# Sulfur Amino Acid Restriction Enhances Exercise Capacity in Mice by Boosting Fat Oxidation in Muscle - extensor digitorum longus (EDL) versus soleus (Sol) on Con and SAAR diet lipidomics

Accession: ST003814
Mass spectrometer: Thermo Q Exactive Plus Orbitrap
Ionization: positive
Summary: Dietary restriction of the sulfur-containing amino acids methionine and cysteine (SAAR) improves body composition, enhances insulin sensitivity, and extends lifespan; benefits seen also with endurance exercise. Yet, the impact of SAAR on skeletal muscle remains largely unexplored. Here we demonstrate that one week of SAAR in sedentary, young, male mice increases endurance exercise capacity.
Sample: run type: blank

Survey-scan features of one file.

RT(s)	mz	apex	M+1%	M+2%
409	270.315	7.3e5	18	-
409	418.222	5.0e5	20	-
409	606.384	3.5e5	36	-
411	476.285	6.9e5	-	-
411	532.348	5.2e5	29	-
411	578.353	3.3e5	30	-
411	574.358	3.1e5	-	-
411	558.363	2.8e5	28	-
411	592.332	2.8e5	26	-
411	622.379	2.5e5	31	-
412	288.289	2.7e7	19	1
412	648.395	3.5e5	31	-
412	402.248	3.5e5	-	-
412	332.296	3.3e5	-	-
412	632.400	3.0e5	33	-
412	472.326	2.6e5	28	-
413	688.483	4.6e5	37	-
413	332.315	3.6e5	-	-
413	546.363	3.5e5	30	-
413	458.311	3.4e5	27	-
415	674.504	2.5e6	38	8
415	566.317	4.0e5	24	-
416	304.299	6.5e6	21	2
416	290.268	4.3e5	18	-
418	436.254	3.3e5	-	-
419	484.269	2.8e6	33	4
419	489.224	9.0e5	32	-
419	746.525	5.6e5	37	-
419	596.436	2.4e5	-	-
421	337.104	8.1e6	20	1
421	360.180	2.4e6	20	-
421	414.227	1.3e6	27	-
421	478.280	4.2e5	26	-
421	651.219	4.2e5	37	-
421	512.300	3.5e5	-	-
421	552.410	2.5e5	32	-
422	316.285	2.8e6	19	-
422	295.190	3.4e5	-	-
424	732.546	2.3e6	40	9
424	295.226	4.0e5	-	-
424	608.327	2.9e5	-	-
425	458.180	4.5e5	26	-
427	658.473	5.0e5	34	-
428	358.201	6.0e6	24	2
428	343.295	2.5e6	21	-
428	492.280	8.4e5	27	-
428	363.156	5.6e5	20	-
428	386.232	4.4e5	24	-
428	365.277	3.3e5	-	-
428	646.473	3.2e5	36	-
428	690.499	2.8e5	35	-
429	302.305	8.2e5	17	-
429	279.231	4.9e5	21	-
429	277.179	4.7e5	18	-
431	790.588	7.9e5	42	11
431	297.242	3.7e5	17	-
432	298.346	1.5e6	22	-
432	304.284	1.2e6	18	-
432	602.447	3.2e5	33	-
432	888.599	2.8e5	98	-
434	316.320	1.7e7	22	2
434	716.515	3.3e5	37	-
434	844.573	3.0e5	93	-
434	866.585	2.8e5	107	-
435	484.254	4.3e5	-	-
435	558.421	3.6e5	27	22
435	822.559	3.0e5	89	-
435	302.269	2.9e5	-	-
435	800.546	2.8e5	87	-
435	325.200	2.6e5	-	-
437	778.533	2.6e5	70	-
438	272.294	9.3e5	18	-
438	288.253	5.5e5	18	-
438	848.630	5.0e5	46	-
438	514.395	3.0e5	27	-
440	724.450	3.8e5	36	-
440	644.494	2.5e5	38	-
441	418.258	5.1e6	27	3
441	423.214	1.6e6	25	-
441	446.290	1.3e6	27	-
441	251.164	8.9e5	17	-
441	556.442	7.8e5	27	-
441	636.398	6.0e5	23	-
441	680.424	5.7e5	28	-
441	500.337	5.4e5	30	-
441	600.468	4.8e5	30	-
441	660.353	2.9e5	40	-
442	332.331	3.7e6	25	3
442	512.416	8.5e5	29	-
442	448.269	5.6e5	25	-
442	592.372	5.0e5	24	-
442	470.369	3.3e5	-	-
444	468.389	8.5e5	24	-
444	504.319	7.7e5	21	-
444	548.343	5.8e5	20	-
444	431.242	4.8e5	25	-
444	906.672	3.9e5	51	15
444	453.224	3.1e5	22	-
445	460.293	6.7e5	16	-
445	424.363	6.2e5	20	-
445	319.284	4.3e5	17	-
445	380.336	4.0e5	-	-
445	660.489	3.8e5	37	-
445	363.310	3.5e5	20	-
445	355.284	3.2e5	-	-
445	426.342	3.0e5	-	-
445	336.310	2.6e5	-	-
447	440.267	1.7e6	20	4
447	382.316	3.4e5	-	-
447	423.240	3.4e5	18	-
447	752.515	3.3e5	43	-
447	445.223	2.8e5	-	-
448	616.463	5.6e5	31	-
450	258.279	6.0e6	17	1
450	708.489	5.6e5	39	-
450	720.411	3.5e5	51	-
451	344.315	9.5e5	22	-
451	572.437	6.8e5	27	-
451	590.390	3.3e5	26	-
451	964.714	2.9e5	51	-
453	478.316	5.5e6	30	5
453	483.271	1.4e6	20	-
453	440.358	1.3e6	24	-
453	506.347	9.2e5	28	-
453	664.463	7.9e5	34	-
453	461.289	6.5e5	28	-
453	560.394	4.1e5	-	-
453	419.242	2.7e5	23	-
454	326.378	1.6e6	24	-
454	528.411	6.7e5	28	-
454	942.635	4.6e5	46	-
456	620.436	1.0e6	34	8
456	494.290	6.8e5	34	-
456	422.224	6.2e5	26	-
456	548.336	3.4e5	48	-
456	291.195	2.5e5	-	-
457	466.258	2.8e6	32	5
457	898.609	8.8e5	51	13
457	471.214	8.2e5	27	-
457	436.240	5.5e5	29	-
457	277.179	3.7e5	18	-
457	458.321	2.6e5	45	-
458	284.331	2.1e6	21	-
458	854.583	1.6e6	49	12
458	484.384	6.1e5	25	-
458	269.247	4.3e5	17	-
460	576.410	1.4e6	30	6
460	298.346	9.5e5	21	-
460	337.273	2.6e5	26	-
461	498.399	4.2e6	28	4
461	365.135	3.6e6	22	-
461	810.556	2.8e6	50	11
461	388.211	2.6e6	22	-
461	371.326	1.3e6	21	-
461	442.258	1.3e6	27	-
461	416.242	6.4e5	23	-
461	268.263	2.8e5	-	-
461	430.258	2.6e5	24	-
463	269.211	5.3e5	17	-
463	674.504	3.3e5	41	-
464	766.530	4.6e6	42	11
464	532.384	1.9e6	29	5
466	630.478	3.8e5	30	-
466	270.315	3.5e5	21	-
466	282.278	2.7e5	-	-
467	722.504	6.5e6	42	10
467	526.316	2.1e6	37	5
467	531.271	6.8e5	35	-
467	546.285	6.6e5	41	-
467	396.331	4.6e5	18	-
467	551.240	4.6e5	35	-
469	488.358	2.0e6	27	4
469	586.452	5.3e5	29	-
469	339.289	4.9e5	26	-
469	402.357	3.7e5	23	-
469	554.347	3.1e5	39	-
470	321.239	2.6e5	-	-
471	556.441	1.6e7	32	6
471	678.477	8.0e6	40	9
471	561.396	4.8e5	29	-
473	399.250	2.0e6	18	-
473	444.331	9.6e5	23	-
473	542.426	6.0e5	27	-
473	486.355	5.9e5	26	-
473	472.339	4.0e5	27	-
473	360.362	3.7e5	26	-
473	540.446	2.6e5	30	-
474	335.278	3.3e5	20	-
474	496.420	2.9e5	28	28
474	452.394	2.9e5	21	-
474	570.420	2.6e5	27	-
476	634.451	9.3e6	38	8
476	361.221	3.4e6	20	-
476	383.203	2.5e6	18	-
476	406.279	1.8e6	18	-
476	512.300	1.6e6	33	6
476	434.310	1.1e6	24	-
476	460.326	9.5e5	27	-
476	517.255	9.1e5	35	-
476	259.153	8.6e5	15	-
